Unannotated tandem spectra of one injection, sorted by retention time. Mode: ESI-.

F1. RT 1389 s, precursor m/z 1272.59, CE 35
msms = {1224.37: 37, 1225.72: 95, 1226.42: 999}

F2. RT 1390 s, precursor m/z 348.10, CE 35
msms = {207.00: 999, 208.10: 28, 278.95: 37, 280.93: 14, 290.90: 287, 303.00: 16, 304.05: 983, 305.16: 56, 320.99: 10}

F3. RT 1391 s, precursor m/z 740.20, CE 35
msms = {254.06: 70, 271.97: 55, 288.04: 34, 306.01: 999, 307.12: 88, 432.98: 171, 434.29: 17, 567.23: 11, 578.08: 18, 611.11: 39, 670.77: 15, 692.90: 264, 693.88: 427, 716.70: 737, 717.68: 17, 721.90: 30}

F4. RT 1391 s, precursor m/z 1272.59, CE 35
msms = {1224.36: 67, 1226.26: 999}

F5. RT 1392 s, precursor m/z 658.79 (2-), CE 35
msms = {590.09: 39, 590.96: 19, 599.30: 999, 611.83: 26, 613.01: 20, 635.47: 569, 636.08: 231, 637.00: 12, 638.18: 12, 640.17: 11, 932.31: 20, 1094.39: 30, 1226.28: 202, 1227.27: 108, 1272.07: 13}

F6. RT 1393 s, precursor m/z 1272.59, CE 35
msms = {1224.39: 117, 1226.26: 999}

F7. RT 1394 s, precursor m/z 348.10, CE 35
msms = {206.98: 999, 208.02: 39, 278.80: 36, 290.87: 283, 304.03: 968, 305.03: 59, 320.91: 12}

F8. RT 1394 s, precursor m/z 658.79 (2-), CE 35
msms = {589.95: 31, 590.92: 14, 599.32: 999, 611.94: 17, 612.94: 17, 635.49: 571, 636.12: 161, 637.10: 18, 638.05: 15, 1064.50: 13, 1094.29: 32, 1095.28: 14, 1224.18: 15, 1225.80: 47, 1226.45: 156, 1227.47: 86, 1272.27: 16}

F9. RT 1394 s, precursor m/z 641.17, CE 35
msms = {271.12: 24, 433.08: 721, 474.97: 197, 476.02: 49, 572.69: 11, 594.11: 224, 594.75: 999, 595.83: 213, 596.93: 101, 598.17: 19, 624.12: 15}

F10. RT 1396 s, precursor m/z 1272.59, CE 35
msms = {1224.42: 166, 1225.56: 165, 1226.35: 999}

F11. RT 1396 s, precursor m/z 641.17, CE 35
msms = {270.98: 38, 433.10: 847, 475.13: 122, 475.99: 36, 477.06: 24, 594.10: 187, 594.72: 999, 595.88: 134, 597.01: 84, 598.11: 24, 622.97: 13}

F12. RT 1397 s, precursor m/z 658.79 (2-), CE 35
msms = {589.94: 23, 590.83: 18, 599.30: 999, 610.90: 11, 611.78: 19, 612.88: 19, 634.49: 26, 635.67: 686, 637.10: 12, 637.83: 14, 638.87: 14, 932.50: 11, 1094.29: 31, 1226.35: 162, 1227.42: 103, 1272.07: 12}

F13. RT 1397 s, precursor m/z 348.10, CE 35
msms = {207.06: 999, 208.10: 46, 278.90: 21, 290.82: 234, 304.03: 975, 305.13: 53}

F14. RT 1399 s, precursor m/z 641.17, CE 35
msms = {271.08: 18, 433.05: 715, 474.98: 126, 476.05: 26, 477.12: 28, 594.61: 999, 595.87: 157, 597.04: 111, 598.07: 13, 623.32: 11}

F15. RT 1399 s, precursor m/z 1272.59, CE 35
msms = {1224.35: 96, 1226.24: 999}

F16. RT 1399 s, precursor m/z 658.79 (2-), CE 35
msms = {589.99: 42, 590.86: 14, 599.35: 999, 613.33: 15, 635.63: 851, 636.89: 25, 637.91: 14, 639.01: 12, 640.00: 10, 641.01: 11, 1065.51: 11, 1094.42: 26, 1095.34: 14, 1226.33: 235, 1227.44: 102, 1272.05: 31}

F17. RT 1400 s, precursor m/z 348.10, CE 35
msms = {206.95: 942, 208.09: 40, 278.99: 22, 280.97: 13, 290.87: 271, 304.01: 999, 305.10: 72}

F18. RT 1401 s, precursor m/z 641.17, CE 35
msms = {271.06: 16, 432.97: 766, 433.60: 14, 475.10: 140, 476.02: 43, 477.14: 18, 593.97: 100, 594.66: 999, 595.86: 134, 597.10: 131, 598.17: 38}

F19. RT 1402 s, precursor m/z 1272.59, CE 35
msms = {1224.37: 54, 1226.26: 999}

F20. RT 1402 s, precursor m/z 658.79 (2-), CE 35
msms = {589.87: 35, 590.79: 27, 599.32: 999, 611.89: 16, 613.09: 25, 635.70: 776, 637.47: 13, 639.20: 10, 932.29: 12, 1064.64: 14, 1094.40: 21, 1095.52: 12, 1226.30: 172, 1227.27: 79, 1272.13: 21, 1273.01: 11}

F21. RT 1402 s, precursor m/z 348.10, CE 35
msms = {206.99: 999, 208.08: 30, 278.84: 36, 290.78: 267, 303.98: 933, 305.06: 46}

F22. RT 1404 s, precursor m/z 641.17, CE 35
msms = {271.10: 16, 433.03: 776, 475.07: 129, 476.07: 26, 477.11: 14, 594.61: 999, 595.89: 175, 597.08: 172, 598.16: 40}

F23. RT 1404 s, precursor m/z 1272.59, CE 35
msms = {1224.48: 12, 1226.28: 999}

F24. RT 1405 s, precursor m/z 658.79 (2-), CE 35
msms = {589.85: 30, 590.85: 14, 599.29: 999, 610.87: 14, 611.82: 22, 612.99: 27, 635.67: 756, 637.05: 29, 637.99: 13, 638.96: 13, 639.92: 13, 1064.42: 14, 1094.34: 27, 1095.29: 11, 1226.33: 214, 1227.27: 104, 1272.12: 18}

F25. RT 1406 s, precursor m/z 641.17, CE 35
msms = {271.02: 80, 433.05: 811, 433.65: 10, 460.08: 20, 474.98: 272, 476.08: 63, 477.10: 27, 479.25: 14, 553.10: 20, 554.07: 25, 579.08: 12, 594.08: 181, 594.75: 999, 595.83: 367, 597.09: 578, 598.14: 130, 623.30: 10, 624.17: 23}

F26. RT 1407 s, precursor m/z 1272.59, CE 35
msms = {1226.34: 999}

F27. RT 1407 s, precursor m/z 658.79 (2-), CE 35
msms = {589.81: 24, 590.76: 22, 591.93: 12, 599.28: 999, 611.41: 18, 613.50: 22, 635.71: 805, 637.07: 29, 638.03: 13, 638.75: 13, 1065.42: 11, 1094.36: 43, 1226.30: 182, 1227.38: 100, 1271.84: 15, 1272.88: 11}

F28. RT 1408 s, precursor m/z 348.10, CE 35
msms = {206.95: 994, 207.95: 32, 278.85: 26, 280.95: 10, 290.84: 275, 304.00: 999, 305.03: 71, 320.81: 14}

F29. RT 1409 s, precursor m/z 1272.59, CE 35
msms = {1226.29: 999}

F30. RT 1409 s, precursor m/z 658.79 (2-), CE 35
msms = {589.95: 30, 590.77: 24, 599.30: 999, 611.01: 15, 611.97: 10, 612.92: 22, 635.66: 739, 636.94: 21, 637.83: 20, 1064.30: 10, 1094.31: 34, 1095.29: 11, 1226.32: 182, 1227.34: 107, 1272.08: 13}

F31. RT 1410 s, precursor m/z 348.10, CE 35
msms = {207.02: 906, 208.11: 35, 278.90: 21, 280.94: 15, 290.92: 277, 304.01: 999, 304.97: 47, 320.83: 11}

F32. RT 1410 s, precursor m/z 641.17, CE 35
msms = {270.92: 156, 272.03: 26, 415.97: 50, 433.12: 423, 474.97: 776, 476.05: 231, 477.13: 83, 479.00: 28, 505.14: 19, 553.92: 23, 572.39: 29, 594.59: 733, 595.85: 707, 597.04: 999, 598.14: 268, 621.82: 16, 623.13: 23, 624.10: 32}

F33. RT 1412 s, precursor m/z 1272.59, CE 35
msms = {1226.26: 999}

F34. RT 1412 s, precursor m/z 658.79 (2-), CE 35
msms = {589.98: 29, 590.77: 18, 599.34: 999, 610.98: 11, 612.09: 32, 613.11: 37, 635.05: 23, 635.70: 808, 637.03: 25, 638.03: 10, 1094.37: 29, 1095.37: 14, 1226.30: 171, 1227.39: 84, 1272.16: 16, 1273.00: 11}

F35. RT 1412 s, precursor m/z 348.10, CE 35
msms = {206.98: 999, 208.07: 45, 278.88: 32, 290.81: 276, 304.00: 958, 305.01: 78, 320.66: 12}

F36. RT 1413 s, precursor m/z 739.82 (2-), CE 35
msms = {692.99: 133, 693.87: 390, 716.66: 999, 717.56: 22}

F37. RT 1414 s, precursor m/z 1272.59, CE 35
msms = {1226.28: 999}

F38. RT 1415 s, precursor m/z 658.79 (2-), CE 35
msms = {589.95: 29, 590.80: 18, 599.32: 999, 611.29: 16, 611.94: 13, 612.74: 27, 613.52: 12, 635.69: 815, 636.71: 16, 637.53: 21, 639.11: 14, 932.31: 15, 1064.46: 12, 1094.21: 43, 1095.33: 19, 1226.35: 193, 1227.43: 126, 1272.10: 24}

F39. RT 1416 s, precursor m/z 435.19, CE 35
msms = {271.03: 81, 272.45: 36, 273.18: 34, 304.83: 27, 313.01: 38, 350.18: 78, 355.11: 67, 366.05: 35, 366.88: 237, 367.75: 44, 375.10: 98, 376.37: 54, 388.00: 137, 389.24: 81, 391.07: 999, 393.19: 44, 399.13: 48, 417.19: 76}

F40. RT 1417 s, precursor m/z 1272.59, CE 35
msms = {1226.27: 999}

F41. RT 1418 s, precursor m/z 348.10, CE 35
msms = {206.97: 931, 208.09: 38, 278.80: 32, 290.86: 288, 304.00: 999, 304.97: 57}

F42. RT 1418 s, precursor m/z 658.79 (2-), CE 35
msms = {589.83: 33, 590.61: 17, 599.33: 999, 610.93: 15, 611.98: 27, 613.03: 33, 635.67: 774, 636.91: 21, 637.80: 18, 1065.42: 13, 1094.28: 57, 1095.34: 19, 1226.33: 189, 1227.39: 104, 1272.03: 24, 1273.25: 13}

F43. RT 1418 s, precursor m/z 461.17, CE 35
msms = {207.12: 18, 219.04: 23, 300.22: 15, 306.05: 35, 319.02: 14, 393.07: 13, 402.79: 289, 403.94: 35, 404.77: 12, 414.93: 999, 415.95: 162}

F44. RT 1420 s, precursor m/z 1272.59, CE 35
msms = {1226.32: 999}

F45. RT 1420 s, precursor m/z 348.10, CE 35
msms = {206.93: 999, 208.11: 35, 278.90: 35, 280.94: 10, 290.87: 274, 303.99: 965, 305.02: 59}

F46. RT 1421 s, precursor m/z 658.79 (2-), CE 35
msms = {589.92: 37, 590.77: 19, 599.38: 999, 610.88: 12, 611.87: 23, 613.07: 28, 635.70: 533, 637.69: 11, 638.98: 11, 932.36: 11, 1064.58: 11, 1094.39: 23, 1095.19: 12, 1226.31: 130, 1227.34: 92}

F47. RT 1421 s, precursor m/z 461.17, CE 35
msms = {207.03: 12, 218.93: 19, 306.19: 21, 392.91: 18, 402.85: 188, 403.89: 35, 414.98: 999, 416.03: 129}

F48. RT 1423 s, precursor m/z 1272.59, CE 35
msms = {1226.27: 999}

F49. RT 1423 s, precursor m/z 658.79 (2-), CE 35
msms = {589.89: 40, 590.89: 15, 599.35: 999, 611.29: 19, 612.08: 21, 613.12: 23, 635.55: 269, 636.20: 68, 1094.40: 14, 1226.35: 96, 1227.42: 47}

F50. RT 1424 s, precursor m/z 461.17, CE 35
msms = {207.04: 15, 218.91: 20, 304.13: 22, 310.90: 15, 319.01: 11, 325.05: 14, 379.80: 10, 393.01: 25, 402.83: 188, 403.87: 26, 413.92: 20, 415.06: 999, 416.05: 167}

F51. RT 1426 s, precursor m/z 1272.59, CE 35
msms = {1226.33: 999}

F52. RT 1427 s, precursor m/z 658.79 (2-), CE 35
msms = {589.88: 26, 590.82: 15, 599.37: 999, 611.93: 27, 612.70: 11, 613.62: 27, 635.57: 113, 636.25: 37, 1226.31: 45, 1227.37: 28}

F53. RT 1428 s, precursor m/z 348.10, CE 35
msms = {185.08: 10, 206.92: 998, 208.02: 41, 278.95: 16, 290.92: 273, 304.05: 999, 305.06: 64, 320.92: 13}

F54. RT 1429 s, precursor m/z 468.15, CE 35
msms = {162.98: 597, 163.99: 30, 280.92: 46, 305.14: 20, 324.92: 999, 325.95: 143, 377.94: 40, 379.19: 20, 398.96: 57, 400.83: 21, 408.89: 224, 409.99: 22, 410.90: 19, 421.00: 48, 422.99: 28, 429.74: 24, 437.90: 792, 438.94: 182}

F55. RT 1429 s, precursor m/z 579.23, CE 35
msms = {358.94: 27, 417.12: 20, 445.13: 48, 459.24: 16, 479.14: 12, 511.40: 20, 531.83: 17, 532.85: 32, 534.31: 43, 535.01: 999, 536.08: 52}

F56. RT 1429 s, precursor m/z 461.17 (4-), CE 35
msms = {160.82: 32, 207.16: 14, 218.92: 44, 299.07: 12, 304.17: 42, 318.97: 29, 357.06: 12, 369.95: 16, 372.03: 32, 392.93: 80, 402.75: 761, 403.72: 93, 404.89: 82, 414.13: 53, 415.05: 999, 416.11: 159, 417.01: 25, 442.04: 13}

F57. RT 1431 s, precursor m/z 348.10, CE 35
msms = {206.97: 983, 208.08: 32, 278.92: 23, 290.90: 268, 303.97: 999, 305.09: 40, 320.79: 16}

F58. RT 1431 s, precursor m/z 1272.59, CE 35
msms = {1226.29: 999}

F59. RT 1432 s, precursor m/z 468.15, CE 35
msms = {162.92: 624, 163.86: 49, 305.10: 33, 324.99: 968, 326.13: 75, 398.93: 55, 400.93: 60, 408.86: 278, 409.90: 41, 410.80: 41, 421.11: 120, 421.98: 42, 422.88: 78, 430.08: 29, 430.76: 42, 438.07: 999, 439.11: 115, 449.42: 45}

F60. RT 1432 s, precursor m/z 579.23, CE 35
msms = {307.20: 11, 347.94: 14, 357.20: 12, 358.92: 17, 375.09: 14, 417.12: 85, 445.04: 56, 445.99: 23, 447.21: 13, 475.04: 14, 510.55: 37, 511.97: 14, 531.95: 49, 533.01: 95, 534.91: 999, 536.11: 52, 561.21: 11}

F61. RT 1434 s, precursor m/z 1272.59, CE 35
msms = {1226.27: 999}

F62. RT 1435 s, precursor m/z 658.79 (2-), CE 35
msms = {589.90: 27, 590.76: 20, 599.32: 808, 611.52: 11, 612.49: 14, 613.20: 17, 635.67: 999, 636.74: 17, 637.85: 21, 1094.44: 37, 1095.45: 17, 1226.34: 241, 1227.40: 137, 1272.06: 21, 1273.02: 16}

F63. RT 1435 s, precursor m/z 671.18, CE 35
msms = {287.95: 11, 448.99: 28, 461.16: 21, 463.10: 999, 507.06: 11, 508.37: 11, 550.15: 19, 556.32: 13, 593.00: 29, 593.94: 20, 602.46: 17, 614.84: 10, 623.23: 23, 624.60: 844, 625.46: 29, 626.71: 15, 627.34: 31}

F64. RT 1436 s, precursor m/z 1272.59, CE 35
msms = {1226.30: 999}

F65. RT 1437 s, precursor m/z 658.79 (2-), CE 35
msms = {599.40: 499, 635.67: 999, 636.79: 21, 637.73: 27, 639.05: 10, 640.17: 12, 1064.24: 13, 1094.33: 33, 1095.34: 18, 1226.23: 266, 1227.30: 128, 1272.56: 14}

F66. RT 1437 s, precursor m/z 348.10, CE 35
msms = {206.96: 979, 208.05: 45, 278.94: 23, 290.97: 272, 304.02: 999, 305.05: 78}

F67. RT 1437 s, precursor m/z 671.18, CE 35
msms = {463.06: 999, 549.75: 10, 593.13: 23, 624.57: 768, 625.34: 23, 626.38: 24, 627.17: 16, 647.41: 10, 653.41: 13}

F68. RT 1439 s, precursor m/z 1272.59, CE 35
msms = {1226.28: 999}

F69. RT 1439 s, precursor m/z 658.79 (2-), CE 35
msms = {590.16: 16, 599.27: 372, 612.86: 13, 635.66: 999, 636.70: 12, 637.39: 16, 638.46: 20, 1064.36: 17, 1094.40: 24, 1095.33: 24, 1226.35: 262, 1227.35: 102, 1272.13: 25}

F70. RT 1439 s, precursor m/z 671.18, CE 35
msms = {463.02: 999, 507.14: 16, 508.10: 10, 593.16: 13, 602.62: 14, 624.56: 707, 625.80: 12, 626.95: 11}

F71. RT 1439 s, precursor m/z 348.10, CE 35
msms = {206.94: 986, 208.05: 47, 278.85: 29, 290.86: 297, 304.01: 999, 305.00: 87}

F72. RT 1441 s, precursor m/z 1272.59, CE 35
msms = {1226.31: 999}

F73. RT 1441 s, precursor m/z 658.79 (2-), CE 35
msms = {589.89: 22, 599.31: 521, 613.13: 20, 635.48: 999, 636.08: 368, 636.87: 47, 637.92: 17, 932.43: 29, 1094.43: 75, 1226.30: 309, 1227.39: 190, 1271.64: 21, 1272.40: 36, 1273.31: 19}

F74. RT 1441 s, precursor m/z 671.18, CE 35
msms = {463.02: 999, 593.15: 11, 623.04: 10, 624.59: 629}

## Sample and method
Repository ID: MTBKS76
